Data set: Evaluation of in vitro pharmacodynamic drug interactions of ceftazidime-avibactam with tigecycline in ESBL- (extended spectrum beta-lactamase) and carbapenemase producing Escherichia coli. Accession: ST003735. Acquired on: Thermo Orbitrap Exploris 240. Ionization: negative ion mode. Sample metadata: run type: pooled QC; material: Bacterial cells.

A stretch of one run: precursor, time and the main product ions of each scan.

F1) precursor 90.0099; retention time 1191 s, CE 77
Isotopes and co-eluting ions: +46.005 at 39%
49.248 / 6, 51.129 / 7, 64.046 / 6, 68.318 / 7, 90.010 / 100

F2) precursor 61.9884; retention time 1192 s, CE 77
45.994 / 9, 61.988 / 100

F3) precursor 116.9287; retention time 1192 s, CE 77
90.010 / 8, 94.944 / 1, 99.926 / 40, 116.928 / 100

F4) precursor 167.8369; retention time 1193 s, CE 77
132.868 / 100, 167.837 / 18

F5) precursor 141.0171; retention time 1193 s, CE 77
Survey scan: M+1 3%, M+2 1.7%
45.661 / 3, 55.155 / 2, 58.030 / 3, 59.014 / 100, 114.010 / 4

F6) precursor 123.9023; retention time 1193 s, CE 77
41.015 / 30, 65.015 / 4, 82.030 / 10, 82.041 / 20, 123.902 / 100

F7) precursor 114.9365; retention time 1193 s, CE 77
41.999 / 3, 73.041 / 10, 97.932 / 9, 114.936 / 100

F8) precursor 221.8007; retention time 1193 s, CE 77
61.988 / 29, 63.000 / 8, 123.902 / 100, 159.887 / 23

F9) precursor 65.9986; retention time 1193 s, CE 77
55.224 / 3, 56.828 / 3, 63.139 / 3, 65.999 / 100

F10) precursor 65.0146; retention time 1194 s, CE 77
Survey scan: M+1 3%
64.007 / 3, 65.015 / 100

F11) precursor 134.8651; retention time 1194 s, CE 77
65.015 / 1, 99.926 / 5, 134.866 / 100

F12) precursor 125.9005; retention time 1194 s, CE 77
42.085 / 3, 64.107 / 3, 64.173 / 3, 65.630 / 3, 70.042 / 3
83.707 / 3, 92.290 / 3, 103.432 / 3, 125.900 / 100

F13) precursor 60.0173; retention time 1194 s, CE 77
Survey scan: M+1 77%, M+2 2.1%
59.985 / 3, 60.017 / 100

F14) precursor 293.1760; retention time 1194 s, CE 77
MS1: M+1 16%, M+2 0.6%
71.014 / 6, 96.960 / 4, 192.116 / 8, 193.160 / 3, 220.147 / 47
221.155 / 100, 236.106 / 69, 274.881 / 5, 293.178 / 8

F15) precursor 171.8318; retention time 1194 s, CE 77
83.025 / 6, 134.866 / 97, 136.863 / 100, 171.831 / 22

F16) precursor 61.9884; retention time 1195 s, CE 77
45.994 / 7, 61.988 / 100

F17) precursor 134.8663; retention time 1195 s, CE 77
86.871 / 1, 99.926 / 5, 134.866 / 100

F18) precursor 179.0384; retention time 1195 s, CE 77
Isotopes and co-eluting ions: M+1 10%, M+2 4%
47.757 / 72, 71.657 / 75, 71.707 / 74, 83.205 / 100, 115.092 / 78
119.258 / 84

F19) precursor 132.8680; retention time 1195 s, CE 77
65.015 / 6, 91.030 / 2, 92.025 / 2, 106.041 / 5, 132.868 / 100

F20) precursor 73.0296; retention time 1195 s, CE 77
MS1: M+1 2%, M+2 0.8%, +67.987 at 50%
46.429 / 2, 73.030 / 100

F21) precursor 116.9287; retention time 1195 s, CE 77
90.010 / 2, 93.910 / 1, 99.926 / 36, 116.928 / 100

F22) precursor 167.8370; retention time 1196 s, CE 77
132.868 / 100, 167.837 / 16

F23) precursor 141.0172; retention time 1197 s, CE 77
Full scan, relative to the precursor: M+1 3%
55.997 / 3, 59.014 / 100, 82.683 / 2, 141.021 / 3

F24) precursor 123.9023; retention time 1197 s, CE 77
41.015 / 13, 41.999 / 3, 82.030 / 5, 82.041 / 11, 123.902 / 100

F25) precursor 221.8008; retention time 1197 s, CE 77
61.989 / 30, 123.902 / 100, 159.887 / 17, 221.802 / 9

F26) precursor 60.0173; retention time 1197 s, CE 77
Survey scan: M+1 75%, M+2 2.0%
59.985 / 2, 60.017 / 100

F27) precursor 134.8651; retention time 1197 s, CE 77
82.041 / 1, 99.926 / 5, 134.866 / 100

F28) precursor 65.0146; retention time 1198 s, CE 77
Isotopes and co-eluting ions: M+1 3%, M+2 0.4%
64.007 / 4, 65.015 / 100

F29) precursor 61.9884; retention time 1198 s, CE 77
45.994 / 8, 61.988 / 100

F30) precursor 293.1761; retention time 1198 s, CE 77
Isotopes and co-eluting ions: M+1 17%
71.014 / 6, 96.960 / 5, 136.090 / 3, 148.053 / 3, 192.116 / 8
193.160 / 3, 218.094 / 3, 220.147 / 51, 221.155 / 100, 236.106 / 47
238.919 / 2, 274.882 / 5
